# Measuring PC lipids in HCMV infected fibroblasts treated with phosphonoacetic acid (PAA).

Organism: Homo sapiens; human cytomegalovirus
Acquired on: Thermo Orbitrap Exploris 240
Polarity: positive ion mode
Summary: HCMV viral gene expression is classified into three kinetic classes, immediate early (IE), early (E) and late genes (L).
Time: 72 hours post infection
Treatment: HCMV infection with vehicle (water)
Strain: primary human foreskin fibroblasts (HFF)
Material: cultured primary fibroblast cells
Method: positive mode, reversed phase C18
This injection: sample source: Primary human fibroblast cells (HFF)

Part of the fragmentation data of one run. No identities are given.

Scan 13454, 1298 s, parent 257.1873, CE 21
81.0568, 1%
116.9640, 1%
195.0118, 2%
257.1875, 100%

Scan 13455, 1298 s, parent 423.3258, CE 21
53.0439, 7%
56.9315, 6%
81.0448, 6%
363.7898, 27%
423.3253, 100%

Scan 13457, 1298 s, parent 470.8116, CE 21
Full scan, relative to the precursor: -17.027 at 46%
50.9257, 60%
80.0683, 55%
81.0911, 57%
336.0492, 49%
360.8028, 57%
363.7895, 100%
393.3142, 77%
461.7990, 60%

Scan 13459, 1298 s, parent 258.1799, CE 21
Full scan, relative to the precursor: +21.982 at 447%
53.0663, 3%
165.8085, 3%
170.9993, 3%
196.0054, 10%
198.8994, 3%
258.1788, 100%

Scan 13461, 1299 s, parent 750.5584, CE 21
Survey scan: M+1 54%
88.1120, 100%
750.5583, 61%

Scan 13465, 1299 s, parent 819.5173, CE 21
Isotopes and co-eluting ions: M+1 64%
138.9203, 81%
170.9196, 75%
297.7716, 90%
370.1554, 94%
808.0588, 100%

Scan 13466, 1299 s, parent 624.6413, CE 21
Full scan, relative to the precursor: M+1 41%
69.0243, 5%
88.1120, 100%
159.9196, 5%
217.9348, 5%
221.0852, 8%
239.0947, 6%
323.9145, 6%
449.0359, 6%
513.2559, 7%
565.5648, 17%
624.6328, 39%

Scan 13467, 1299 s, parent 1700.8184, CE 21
193.2563, 87%
247.3983, 100%
295.5393, 72%
300.5304, 79%
323.3984, 90%
468.3052, 86%
641.7185, 85%
931.1611, 85%
1411.6788, 83%
1439.8397, 96%
1506.0347, 95%

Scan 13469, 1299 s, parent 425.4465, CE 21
130.1615, 41%
133.0261, 41%
365.7903, 100%
383.7997, 46%

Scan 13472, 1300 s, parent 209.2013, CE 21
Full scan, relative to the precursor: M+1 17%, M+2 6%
149.0233, 4%
209.2011, 100%

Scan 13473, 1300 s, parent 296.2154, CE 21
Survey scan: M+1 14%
125.1073, 20%
207.1855, 41%
296.2155, 100%

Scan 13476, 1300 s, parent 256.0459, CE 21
125.1073, 8%
157.0790, 8%
194.0093, 60%
256.0460, 100%
